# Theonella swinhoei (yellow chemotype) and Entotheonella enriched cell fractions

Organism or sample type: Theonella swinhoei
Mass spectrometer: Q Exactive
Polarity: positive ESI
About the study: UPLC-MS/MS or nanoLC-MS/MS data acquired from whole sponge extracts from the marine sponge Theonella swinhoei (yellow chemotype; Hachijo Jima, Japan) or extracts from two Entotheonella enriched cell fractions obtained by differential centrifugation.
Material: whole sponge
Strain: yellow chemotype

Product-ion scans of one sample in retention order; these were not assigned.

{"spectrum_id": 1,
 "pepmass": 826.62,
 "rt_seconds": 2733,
 "mz_values": [413.2661, 375.2075, 309.2777, 307.2629, 299.0617, 284.2660, 283.2625, 279.1579, 266.9576, 265.9622, 255.2318, 239.1074, 233.1747, 228.2038, 227.2003, 199.1692, 175.1329, 171.1380],
 "intensity_values": [99, 103, 112, 191, 100, 125, 225, 161, 167, 206, 339, 341, 365, 310, 999, 143, 641, 317]}

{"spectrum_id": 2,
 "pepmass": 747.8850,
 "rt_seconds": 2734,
 "mz_values": [413.2658, 301.1407, 233.1745, 227.2003, 175.1329, 167.0338, 157.1222],
 "intensity_values": [999, 220, 74, 53, 166, 174, 64]}

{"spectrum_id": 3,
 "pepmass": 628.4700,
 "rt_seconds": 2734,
 "mz_values": [563.2290, 359.0276, 356.0698, 355.0691, 312.3249, 299.0616, 285.0086, 233.1743, 228.2040, 227.2004, 225.0423, 223.0635, 176.1361, 175.1328, 167.0336, 157.1221, 149.0233, 133.0866],
 "intensity_values": [51, 53, 55, 126, 62, 71, 137, 198, 169, 999, 61, 55, 55, 548, 78, 246, 686, 56]}

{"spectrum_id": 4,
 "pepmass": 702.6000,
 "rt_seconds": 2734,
 "mz_values": [313.3288, 312.3256, 149.0233],
 "intensity_values": [228, 999, 288]}

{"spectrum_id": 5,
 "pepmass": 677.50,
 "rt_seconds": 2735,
 "mz_values": [339.3446, 338.3410, 322.3177, 321.3144, 304.3070, 303.3041, 254.2473, 247.2411, 233.1743, 219.2098, 191.1792, 177.1632, 175.1328, 163.1479, 157.1222, 149.1322, 149.0230, 142.1225],
 "intensity_values": [239, 999, 217, 516, 129, 625, 57, 86, 113, 56, 104, 121, 364, 219, 125, 298, 221, 97]}

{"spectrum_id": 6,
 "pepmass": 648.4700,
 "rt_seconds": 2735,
 "mz_values": [313.3288, 312.3255, 228.2038, 227.2003],
 "intensity_values": [109, 679, 175, 999]}

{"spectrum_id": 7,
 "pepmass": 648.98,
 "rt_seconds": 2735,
 "mz_values": [313.3289, 312.3256, 228.2037, 227.2003],
 "intensity_values": [194, 999, 171, 907]}

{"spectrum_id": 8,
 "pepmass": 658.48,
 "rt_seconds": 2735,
 "mz_values": [621.4169, 614.3470, 563.3748, 505.3333, 447.2913, 389.2480, 367.2685, 312.3259, 309.2264, 307.2622, 291.2158, 264.0648, 251.1849, 234.1779, 233.1746, 228.2035, 227.2001, 215.1644],
 "intensity_values": [187, 303, 184, 188, 162, 110, 173, 145, 115, 185, 258, 114, 162, 156, 999, 226, 660, 136]}

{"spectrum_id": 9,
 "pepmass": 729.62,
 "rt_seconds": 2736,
 "mz_values": [394.3034, 393.2967, 313.3284, 312.3248, 233.1749, 175.1326, 168.0373, 167.0339, 157.1221, 151.0288],
 "intensity_values": [117, 318, 40, 548, 63, 257, 48, 999, 56, 54]}

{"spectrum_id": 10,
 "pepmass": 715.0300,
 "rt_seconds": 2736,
 "mz_values": [713.5173, 376.3161, 343.1926, 338.3418, 312.3252, 307.2624, 291.2160, 233.1745, 228.2040, 227.2004, 177.0546, 176.1364, 175.1329, 167.0339, 159.1379, 157.1224, 150.0269, 149.0234],
 "intensity_values": [944, 111, 73, 70, 221, 88, 78, 373, 49, 604, 56, 57, 811, 105, 79, 342, 70, 999]}

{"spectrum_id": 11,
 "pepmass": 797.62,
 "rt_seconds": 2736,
 "mz_values": [279.1588, 255.2318, 227.2005, 199.1693, 168.0372, 167.0339],
 "intensity_values": [44, 122, 295, 126, 45, 999]}

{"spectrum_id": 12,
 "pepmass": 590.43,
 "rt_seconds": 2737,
 "mz_values": [442.2996, 441.2964, 413.2632, 362.1376, 312.3256, 311.2939, 309.2269, 304.0961, 264.0645, 255.2315, 249.9916, 233.1743, 231.1143, 227.2001, 199.1689, 176.1357, 175.1329, 171.1376],
 "intensity_values": [97, 264, 180, 124, 290, 96, 86, 93, 91, 88, 108, 459, 50, 279, 161, 90, 999, 131]}

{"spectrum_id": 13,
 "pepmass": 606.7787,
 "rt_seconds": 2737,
 "mz_values": [591.5456, 429.2326, 338.3410, 321.3137, 312.3256, 303.3047, 282.2784, 268.2633, 266.9585, 240.1106, 239.1075, 233.1746, 228.2036, 227.2003, 175.1329, 157.1223, 149.0234, 133.0860],
 "intensity_values": [215, 212, 239, 157, 639, 160, 194, 150, 211, 177, 315, 362, 141, 759, 999, 461, 298, 258]}

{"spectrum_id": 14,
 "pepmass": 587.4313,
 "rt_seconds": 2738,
 "mz_values": [413.2673, 390.1659, 363.1452, 362.1385, 312.3244, 304.0971, 264.0650, 233.1743, 228.2036, 227.2003, 202.0925, 195.0840, 176.1360, 175.1329, 173.0721, 157.1223, 149.0233, 133.0862],
 "intensity_values": [193, 135, 101, 191, 136, 124, 150, 302, 251, 334, 101, 141, 103, 999, 124, 485, 492, 119]}

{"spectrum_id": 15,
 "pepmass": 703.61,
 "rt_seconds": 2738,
 "mz_values": [313.3289, 312.3257, 149.0233],
 "intensity_values": [260, 999, 298]}

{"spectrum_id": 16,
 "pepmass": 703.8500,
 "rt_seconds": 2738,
 "mz_values": [313.3289, 312.3257, 149.0233],
 "intensity_values": [264, 999, 299]}

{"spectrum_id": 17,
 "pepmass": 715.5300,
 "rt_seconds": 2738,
 "mz_values": [715.5238, 713.5170, 621.4167, 376.3177, 343.1931, 312.3255, 307.2625, 291.2159, 233.1746, 228.2036, 227.2005, 176.1363, 175.1329, 167.0339, 159.1383, 157.1223, 150.0268, 149.0233],
 "intensity_values": [172, 930, 66, 90, 72, 227, 89, 78, 389, 88, 743, 84, 820, 121, 73, 315, 84, 999]}

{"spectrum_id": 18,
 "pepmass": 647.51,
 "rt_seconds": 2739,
 "mz_values": [312.3256, 228.2037, 227.2004],
 "intensity_values": [519, 157, 999]}

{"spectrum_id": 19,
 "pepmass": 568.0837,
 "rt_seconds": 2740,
 "mz_values": [522.4485, 482.8150, 481.8200, 463.3711, 426.8288, 425.8271, 407.8167, 312.3248, 306.0896, 266.9581, 233.1743, 228.2039, 227.2005, 211.9761, 175.1329, 157.1223, 149.0234, 133.0861],
 "intensity_values": [152, 94, 125, 144, 172, 303, 136, 156, 95, 107, 193, 91, 999, 129, 526, 310, 443, 119]}

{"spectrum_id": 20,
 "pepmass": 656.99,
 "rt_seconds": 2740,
 "mz_values": [563.3766, 505.3317, 312.3258, 309.2267, 307.2625, 291.2153, 264.0645, 251.1851, 233.1747, 228.2043, 227.2003, 176.1364, 175.1329, 173.1172, 159.1380, 157.1222, 149.0233],
 "intensity_values": [43, 41, 111, 60, 49, 76, 44, 65, 370, 89, 594, 84, 999, 54, 92, 395, 224]}

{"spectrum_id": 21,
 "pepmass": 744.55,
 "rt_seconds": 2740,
 "mz_values": [413.2662, 361.0260, 360.0287, 359.0280, 355.0695, 312.3256, 301.0594, 300.0620, 299.0615, 285.0093, 233.1747, 227.2006, 225.0429, 219.1742, 175.1331, 167.0544, 167.0339, 157.1224],
 "intensity_values": [117, 83, 148, 388, 220, 140, 100, 135, 310, 205, 129, 114, 89, 129, 273, 100, 999, 113]}

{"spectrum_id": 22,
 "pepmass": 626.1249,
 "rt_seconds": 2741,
 "mz_values": [563.2299, 314.3328, 313.3289, 312.3257, 233.1745, 227.2003, 175.1328, 157.1222, 149.0234],
 "intensity_values": [41, 46, 409, 999, 99, 328, 269, 110, 246]}

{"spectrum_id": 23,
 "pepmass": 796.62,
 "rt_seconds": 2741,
 "mz_values": [283.2625, 279.1577, 256.2342, 255.2315, 228.2042, 227.2003, 199.1693, 171.1380, 167.0338],
 "intensity_values": [65, 41, 66, 274, 65, 626, 262, 62, 999]}

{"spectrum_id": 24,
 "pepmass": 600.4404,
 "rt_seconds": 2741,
 "mz_values": [563.3783, 447.2915, 413.2648, 390.1664, 389.2494, 389.1595, 363.1707, 313.3282, 312.3255, 291.2166, 255.2315, 251.1852, 239.1062, 233.1743, 227.2003, 195.0839, 176.1363, 175.1328],
 "intensity_values": [147, 89, 119, 73, 100, 81, 93, 114, 305, 95, 149, 84, 173, 426, 78, 83, 86, 999]}

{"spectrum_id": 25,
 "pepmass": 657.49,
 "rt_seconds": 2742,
 "mz_values": [621.4180, 563.3721, 505.3319, 447.2917, 389.2492, 312.3264, 307.2629, 291.2168, 251.1857, 234.1777, 233.1745, 228.2042, 227.2004, 176.1361, 175.1329, 159.1377, 157.1223, 149.0233],
 "intensity_values": [83, 105, 83, 73, 56, 133, 58, 94, 59, 63, 424, 104, 597, 116, 999, 91, 433, 260]}

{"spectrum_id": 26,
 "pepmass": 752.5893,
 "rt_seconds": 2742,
 "mz_values": [228.2038, 227.2004, 59.0499],
 "intensity_values": [149, 999, 216]}

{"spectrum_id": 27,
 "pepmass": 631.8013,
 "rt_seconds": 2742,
 "mz_values": [413.2664, 362.1389, 338.3414, 312.3260, 303.3041, 291.2133, 264.0652, 233.1746, 228.2037, 227.2004, 176.1364, 175.1329, 167.0340, 159.1380, 157.1223, 150.0270, 149.0233, 133.0861],
 "intensity_values": [84, 87, 83, 116, 60, 80, 67, 432, 77, 171, 107, 999, 75, 100, 434, 61, 652, 103]}

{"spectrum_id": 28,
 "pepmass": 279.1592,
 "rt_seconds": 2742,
 "mz_values": [180.0026, 179.0000, 160.9894, 150.0266, 149.0233, 136.9532, 118.9428, 90.9482, 57.0707],
 "intensity_values": [45, 720, 367, 97, 999, 269, 411, 53, 142]}

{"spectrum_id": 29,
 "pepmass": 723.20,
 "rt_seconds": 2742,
 "mz_values": [414.2689, 413.2659, 410.2728, 385.2451, 313.3282, 312.3260, 307.2628, 301.1408, 255.2313, 233.1745, 228.2036, 227.2004, 199.1694, 176.1365, 175.1329, 171.1378, 159.1379, 157.1223],
 "intensity_values": [136, 999, 48, 40, 42, 124, 76, 234, 42, 222, 55, 343, 71, 40, 541, 47, 52, 213]}

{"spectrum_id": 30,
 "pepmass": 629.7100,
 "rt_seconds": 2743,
 "mz_values": [413.2657, 359.0287, 356.0708, 355.0694, 299.0614, 285.0087, 233.1747, 228.2041, 227.2005, 225.0427, 177.0546, 175.1329, 167.0340, 159.1380, 157.1224, 150.0266, 149.0234, 133.0860],
 "intensity_values": [60, 69, 51, 131, 92, 121, 284, 191, 999, 53, 63, 653, 78, 62, 283, 79, 654, 62]}

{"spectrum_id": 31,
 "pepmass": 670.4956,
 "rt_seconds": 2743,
 "mz_values": [670.4947, 520.3018, 361.0260, 360.0285, 359.0285, 355.0693, 334.3080, 313.3293, 312.3257, 299.0615, 285.0093, 233.1747, 227.2005, 225.0429, 175.1329, 157.1224, 149.0233, 148.0250],
 "intensity_values": [999, 127, 210, 183, 286, 233, 112, 124, 446, 179, 225, 324, 853, 126, 758, 310, 524, 127]}

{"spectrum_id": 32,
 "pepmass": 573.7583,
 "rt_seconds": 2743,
 "mz_values": [413.2659, 362.1385, 351.1967, 312.3262, 291.2163, 264.0649, 255.2314, 251.1854, 233.1745, 227.2005, 182.1906, 176.1366, 175.1329, 159.1383, 158.1258, 157.1223, 149.0234, 133.0859],
 "intensity_values": [147, 75, 61, 119, 53, 91, 76, 79, 378, 183, 96, 97, 999, 79, 53, 501, 275, 117]}

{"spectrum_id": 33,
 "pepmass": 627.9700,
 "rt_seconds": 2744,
 "mz_values": [563.2245, 359.0279, 355.0694, 314.3334, 313.3290, 312.3262, 299.0618, 285.0099, 233.1746, 228.2039, 227.2004, 225.0423, 223.0628, 175.1329, 167.0336, 157.1223, 149.0233, 133.0860],
 "intensity_values": [57, 55, 127, 95, 176, 129, 75, 125, 179, 162, 999, 51, 63, 465, 85, 237, 603, 53]}

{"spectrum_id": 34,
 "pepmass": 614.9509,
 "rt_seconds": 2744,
 "mz_values": [437.1051, 389.1603, 357.0680, 356.0703, 355.0697, 344.9900, 342.9900, 319.0110, 317.0108, 307.0993, 301.0591, 300.0620, 299.0614, 233.1746, 227.2005, 225.0423, 223.0635, 175.1330],
 "intensity_values": [191, 307, 349, 358, 299, 226, 315, 269, 221, 216, 501, 568, 841, 422, 478, 214, 230, 999]}

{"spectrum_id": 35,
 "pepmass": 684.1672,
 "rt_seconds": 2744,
 "mz_values": [413.2657, 360.0278, 359.0281, 355.0694, 313.3291, 312.3256, 299.0611, 285.0093, 239.0944, 233.1746, 227.2002, 225.0429, 175.1329, 167.0339, 157.1222, 149.0233],
 "intensity_values": [93, 70, 251, 91, 296, 999, 88, 107, 45, 136, 52, 69, 381, 48, 164, 419]}

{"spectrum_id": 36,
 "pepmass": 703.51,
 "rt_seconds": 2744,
 "mz_values": [313.3289, 312.3257, 149.0233],
 "intensity_values": [266, 999, 286]}

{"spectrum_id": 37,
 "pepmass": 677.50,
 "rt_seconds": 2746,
 "mz_values": [339.3451, 338.3413, 322.3175, 321.3145, 304.3085, 303.3042, 233.2266, 233.1739, 198.1853, 191.1792, 177.1637, 175.1328, 163.1477, 157.1222, 153.1274, 149.1325, 149.0232, 142.1227],
 "intensity_values": [315, 999, 217, 658, 179, 663, 106, 133, 95, 141, 186, 360, 243, 187, 102, 347, 125, 117]}

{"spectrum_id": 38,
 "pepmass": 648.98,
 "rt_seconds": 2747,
 "mz_values": [313.3288, 312.3257, 228.2038, 227.2004],
 "intensity_values": [192, 999, 89, 458]}

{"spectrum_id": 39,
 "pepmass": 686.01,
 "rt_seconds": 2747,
 "mz_values": [361.0261, 360.0285, 359.0280, 355.0697, 314.3322, 313.3291, 312.3258, 299.0615, 285.0094, 239.0947, 233.1747, 227.2007, 225.0427, 175.1329, 167.0555, 167.0338, 157.1223, 149.0234],
 "intensity_values": [151, 206, 573, 244, 96, 530, 742, 206, 276, 96, 327, 121, 188, 797, 121, 112, 343, 999]}

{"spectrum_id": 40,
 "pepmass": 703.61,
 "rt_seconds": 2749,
 "mz_values": [313.3287, 312.3256, 149.0233],
 "intensity_values": [261, 999, 274]}

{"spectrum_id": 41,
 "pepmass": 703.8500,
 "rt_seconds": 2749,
 "mz_values": [313.3287, 312.3256, 149.0233],
 "intensity_values": [257, 999, 280]}

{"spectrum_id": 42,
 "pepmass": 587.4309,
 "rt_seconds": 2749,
 "mz_values": [413.2658, 391.1661, 390.1665, 389.1597, 362.1391, 312.3259, 304.0959, 264.0642, 233.1744, 228.2038, 227.2004, 195.0836, 175.1329, 174.0722, 173.0721, 157.1223, 149.0234, 133.0861],
 "intensity_values": [215, 122, 188, 113, 209, 226, 132, 160, 339, 275, 389, 202, 999, 133, 116, 464, 414, 122]}

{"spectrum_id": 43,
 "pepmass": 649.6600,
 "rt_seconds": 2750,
 "mz_values": [313.3289, 312.3257, 228.2039, 227.2004],
 "intensity_values": [224, 999, 65, 328]}

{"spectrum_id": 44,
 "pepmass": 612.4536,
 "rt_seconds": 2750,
 "mz_values": [439.3923, 357.0676, 356.0698, 355.0695, 342.9898, 312.3262, 301.0589, 300.0618, 299.0612, 285.0091, 239.0950, 233.1746, 227.2003, 225.0425, 223.0634, 175.1329, 157.1223, 149.0233],
 "intensity_values": [144, 185, 260, 587, 148, 169, 189, 325, 999, 398, 136, 240, 654, 244, 224, 605, 277, 291]}

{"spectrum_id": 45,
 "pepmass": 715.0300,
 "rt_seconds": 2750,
 "mz_values": [713.5168, 376.3187, 367.2674, 341.3033, 338.3406, 313.3282, 312.3257, 309.2265, 307.2628, 291.2156, 233.1743, 227.2003, 176.1363, 175.1328, 167.0335, 159.1378, 157.1222, 149.0233],
 "intensity_values": [999, 104, 55, 52, 65, 57, 366, 51, 70, 77, 332, 632, 65, 679, 96, 80, 292, 933]}

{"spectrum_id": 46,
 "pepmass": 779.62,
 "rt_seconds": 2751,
 "mz_values": [441.2966, 361.0258, 360.0283, 359.0276, 357.0675, 356.0702, 355.0693, 309.2785, 301.0586, 300.0620, 299.0613, 287.0072, 286.0097, 285.0091, 227.2003, 223.0635, 171.1379, 167.0339],
 "intensity_values": [320, 458, 496, 662, 533, 551, 704, 456, 353, 438, 841, 354, 373, 804, 999, 300, 523, 567]}

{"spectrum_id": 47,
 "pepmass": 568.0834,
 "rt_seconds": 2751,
 "mz_values": [482.8188, 481.8162, 426.8259, 425.8268, 422.8021, 408.8176, 407.8145, 312.3250, 243.2318, 233.1745, 228.2032, 227.2004, 211.9772, 175.1329, 157.1223, 149.0233, 133.0860, 118.0946],
 "intensity_values": [113, 234, 184, 459, 102, 107, 263, 292, 115, 250, 111, 999, 120, 724, 357, 339, 115, 90]}

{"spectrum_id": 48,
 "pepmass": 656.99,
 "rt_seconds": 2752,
 "mz_values": [505.3304, 367.2682, 362.1385, 313.3280, 312.3256, 307.2625, 291.2162, 264.0653, 251.1852, 233.1747, 228.2037, 227.2004, 176.1360, 175.1329, 173.1172, 159.1380, 157.1223, 149.0234],
 "intensity_values": [55, 55, 57, 73, 205, 51, 100, 61, 63, 439, 106, 621, 79, 999, 68, 98, 419, 285]}

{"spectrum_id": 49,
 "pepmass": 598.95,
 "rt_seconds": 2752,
 "mz_values": [563.3795, 413.2669, 408.2551, 363.1759, 313.3288, 312.3257, 299.0615, 291.2165, 264.0645, 255.2314, 233.1747, 227.2002, 176.1365, 175.1329, 159.1378, 157.1223, 149.0234, 133.0861],
 "intensity_values": [57, 65, 72, 65, 285, 999, 82, 68, 56, 176, 328, 138, 69, 828, 82, 410, 372, 95]}

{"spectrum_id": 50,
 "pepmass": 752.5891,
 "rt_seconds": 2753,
 "mz_values": [228.2038, 227.2004, 59.0500],
 "intensity_values": [160, 999, 115]}

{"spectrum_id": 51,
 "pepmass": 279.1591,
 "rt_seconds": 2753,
 "mz_values": [180.0025, 179.0001, 177.0051, 160.9895, 150.0266, 149.0233, 136.9532, 118.9428, 90.9482, 72.9378, 57.0707],
 "intensity_values": [63, 999, 49, 516, 83, 902, 389, 549, 73, 42, 141]}

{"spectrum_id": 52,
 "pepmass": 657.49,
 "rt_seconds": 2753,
 "mz_values": [621.4186, 563.3774, 505.3342, 447.2928, 389.2505, 367.2680, 313.3294, 312.3259, 291.2159, 264.0647, 233.1745, 228.2034, 227.2005, 176.1362, 175.1329, 159.1380, 157.1223, 149.0234],
 "intensity_values": [100, 96, 111, 114, 74, 65, 68, 193, 94, 70, 443, 92, 579, 99, 999, 107, 390, 187]}

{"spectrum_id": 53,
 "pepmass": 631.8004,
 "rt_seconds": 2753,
 "mz_values": [531.2113, 413.2662, 338.3412, 334.3078, 321.3150, 312.3259, 311.2942, 303.3044, 264.0652, 233.1747, 228.2039, 227.2004, 176.1363, 175.1329, 159.1381, 157.1224, 149.0234, 133.0860],
 "intensity_values": [97, 95, 131, 99, 87, 232, 92, 82, 78, 391, 79, 168, 102, 999, 94, 415, 473, 95]}

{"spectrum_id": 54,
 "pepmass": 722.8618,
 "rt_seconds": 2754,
 "mz_values": [414.2690, 413.2659, 313.3285, 312.3256, 307.2632, 301.1406, 255.2318, 233.1749, 227.2004, 199.1693, 189.0162, 175.1329, 167.0340, 157.1223, 150.0265],
 "intensity_values": [148, 999, 52, 128, 44, 254, 41, 144, 322, 56, 40, 310, 50, 120, 51]}

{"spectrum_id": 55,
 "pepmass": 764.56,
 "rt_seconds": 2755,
 "mz_values": [410.2723, 409.3450, 409.2720, 393.2998, 392.3381, 391.3351, 391.2559, 376.3182, 312.3255, 309.2780, 307.2633, 299.0617, 252.2687, 233.1745, 227.2005, 184.0737, 175.1329, 167.0339],
 "intensity_values": [416, 240, 231, 371, 156, 560, 126, 479, 403, 159, 209, 153, 124, 382, 472, 195, 999, 972]}

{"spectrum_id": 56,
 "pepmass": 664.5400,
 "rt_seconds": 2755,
 "mz_values": [255.2315, 228.2037, 227.2004, 199.1692],
 "intensity_values": [101, 158, 999, 83]}

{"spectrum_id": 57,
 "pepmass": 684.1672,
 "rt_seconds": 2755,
 "mz_values": [413.2660, 359.0281, 355.0695, 313.3290, 312.3257, 285.0095, 233.1747, 175.1329, 157.1223, 149.0234],
 "intensity_values": [82, 118, 49, 278, 999, 54, 94, 231, 97, 227]}

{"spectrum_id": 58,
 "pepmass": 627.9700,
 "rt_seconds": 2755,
 "mz_values": [359.0294, 355.0690, 314.3322, 313.3292, 312.3258, 304.0983, 299.0620, 285.0095, 233.1747, 228.2040, 227.2004, 223.0632, 176.1365, 175.1329, 167.0339, 157.1223, 149.0233, 133.0861],
 "intensity_values": [70, 147, 219, 421, 303, 50, 77, 133, 200, 173, 999, 60, 51, 519, 69, 247, 511, 56]}

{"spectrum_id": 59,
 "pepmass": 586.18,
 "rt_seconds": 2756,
 "mz_values": [391.1618, 390.1653, 389.1600, 362.1386, 358.1946, 313.3288, 312.3259, 264.0640, 233.1745, 228.2038, 227.2004, 196.0882, 195.0838, 193.0682, 175.1329, 157.1222, 149.0233, 133.0861],
 "intensity_values": [119, 349, 482, 82, 77, 118, 156, 100, 161, 183, 999, 104, 456, 78, 580, 237, 301, 72]}

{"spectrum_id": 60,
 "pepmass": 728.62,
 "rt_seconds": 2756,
 "mz_values": [393.2971, 371.2244, 312.3257, 233.1742, 175.1328, 168.0371, 167.0339, 157.1222],
 "intensity_values": [268, 54, 999, 116, 239, 89, 960, 118]}

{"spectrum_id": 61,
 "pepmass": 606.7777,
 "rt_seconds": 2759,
 "mz_values": [429.2334, 362.1379, 338.3416, 321.3143, 312.3255, 303.3036, 266.9580, 240.1105, 239.1078, 233.1747, 228.2037, 227.2003, 175.1329, 159.1378, 157.1223, 149.0233, 135.1169, 133.0859],
 "intensity_values": [96, 45, 128, 58, 811, 55, 54, 90, 149, 142, 161, 999, 440, 51, 224, 107, 49, 126]}

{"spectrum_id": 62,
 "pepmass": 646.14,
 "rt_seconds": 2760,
 "mz_values": [255.2316, 228.2038, 227.2004, 199.1692, 175.1329],
 "intensity_values": [136, 103, 999, 105, 64]}

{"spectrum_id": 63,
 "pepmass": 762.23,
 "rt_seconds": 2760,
 "mz_values": [759.5517, 393.2975, 391.3358, 360.0283, 359.0275, 355.0701, 310.2823, 309.2786, 307.2637, 300.0623, 299.0613, 285.0089, 233.1746, 227.2003, 184.0733, 175.1330, 171.1379, 167.0339],
 "intensity_values": [218, 581, 288, 204, 297, 203, 202, 700, 202, 218, 508, 252, 410, 804, 400, 999, 582, 389]}

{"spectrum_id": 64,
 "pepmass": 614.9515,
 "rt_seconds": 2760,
 "mz_values": [612.5096, 517.1514, 413.2667, 390.1663, 389.1602, 362.1392, 357.0677, 356.0699, 355.0685, 312.3260, 301.0587, 300.0624, 299.0610, 233.1744, 228.2044, 227.2004, 195.0838, 175.1329],
 "intensity_values": [239, 208, 141, 151, 190, 140, 196, 175, 143, 251, 239, 241, 329, 444, 126, 504, 168, 999]}

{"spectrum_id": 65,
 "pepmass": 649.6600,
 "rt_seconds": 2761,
 "mz_values": [313.3289, 312.3257, 228.2038, 227.2004],
 "intensity_values": [225, 999, 60, 290]}

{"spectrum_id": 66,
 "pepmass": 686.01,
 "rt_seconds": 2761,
 "mz_values": [413.2653, 361.0253, 360.0287, 359.0280, 355.0700, 313.3291, 312.3259, 299.0616, 285.0092, 239.0935, 233.1746, 227.2009, 225.0432, 175.1329, 167.0341, 157.1223, 150.0267, 149.0234],
 "intensity_values": [128, 122, 178, 530, 187, 286, 360, 194, 255, 98, 329, 125, 222, 862, 115, 381, 108, 999]}

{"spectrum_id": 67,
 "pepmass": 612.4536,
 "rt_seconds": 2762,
 "mz_values": [566.4682, 439.3930, 357.0680, 356.0699, 355.0694, 342.9902, 300.0617, 299.0616, 285.0095, 239.0947, 233.1747, 227.2004, 225.0426, 223.0635, 175.1330, 174.1238, 157.1223, 149.0234],
 "intensity_values": [191, 341, 203, 291, 620, 184, 306, 933, 502, 184, 430, 999, 213, 192, 958, 323, 402, 396]}

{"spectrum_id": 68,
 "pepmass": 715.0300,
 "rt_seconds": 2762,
 "mz_values": [713.5174, 376.3192, 367.2684, 338.3416, 312.3262, 309.2785, 307.2632, 291.2156, 233.1747, 228.2043, 227.2004, 176.1364, 175.1329, 171.1378, 167.0338, 159.1380, 157.1224, 149.0234],
 "intensity_values": [999, 105, 52, 68, 190, 175, 61, 54, 289, 51, 506, 62, 637, 124, 98, 56, 257, 735]}

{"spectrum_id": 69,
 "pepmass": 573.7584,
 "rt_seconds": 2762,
 "mz_values": [413.2664, 371.2242, 369.2082, 362.1392, 351.1977, 312.3262, 291.2158, 264.0649, 233.1745, 228.2033, 227.2007, 182.1906, 176.1362, 175.1329, 159.1380, 157.1223, 149.0233, 133.0861],
 "intensity_values": [113, 118, 91, 84, 166, 68, 73, 56, 349, 67, 115, 112, 93, 999, 86, 489, 344, 116]}

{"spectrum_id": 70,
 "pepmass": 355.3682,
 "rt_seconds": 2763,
 "mz_values": [149.1325, 135.1170, 121.1015, 114.0917, 111.1172, 109.1015, 107.0859, 100.0762, 97.1017, 95.0861, 85.1018, 83.0861, 81.0705, 71.0863, 69.0706, 67.0550, 57.0707, 55.0551],
 "intensity_values": [256, 413, 365, 271, 444, 419, 245, 227, 909, 664, 294, 999, 590, 494, 853, 269, 573, 251]}

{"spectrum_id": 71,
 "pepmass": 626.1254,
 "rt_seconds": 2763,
 "mz_values": [355.0672, 314.3306, 313.3288, 312.3256, 299.0622, 285.0105, 233.1743, 228.2047, 227.2002, 175.1329, 167.0342, 157.1221, 149.0232, 133.0865],
 "intensity_values": [146, 43, 504, 673, 73, 98, 238, 71, 999, 585, 87, 273, 525, 82]}

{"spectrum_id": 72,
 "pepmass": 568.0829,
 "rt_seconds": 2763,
 "mz_values": [482.8173, 481.8168, 443.8386, 426.8265, 425.8260, 422.8047, 408.8190, 407.8169, 312.3246, 243.2309, 238.2522, 233.1743, 228.2037, 227.2004, 175.1328, 157.1225, 149.0233, 133.0862],
 "intensity_values": [119, 197, 87, 182, 356, 54, 80, 268, 119, 142, 81, 182, 130, 999, 586, 367, 374, 91]}

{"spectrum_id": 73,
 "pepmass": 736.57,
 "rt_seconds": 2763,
 "mz_values": [310.2819, 309.2785, 256.2354, 255.2315, 228.2038, 227.2004, 199.1692, 175.1329, 171.1379],
 "intensity_values": [46, 143, 43, 207, 176, 999, 164, 49, 142]}

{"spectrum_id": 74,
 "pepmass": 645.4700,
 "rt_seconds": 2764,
 "mz_values": [255.2316, 227.2005, 199.1693, 175.1330],
 "intensity_values": [135, 999, 108, 63]}
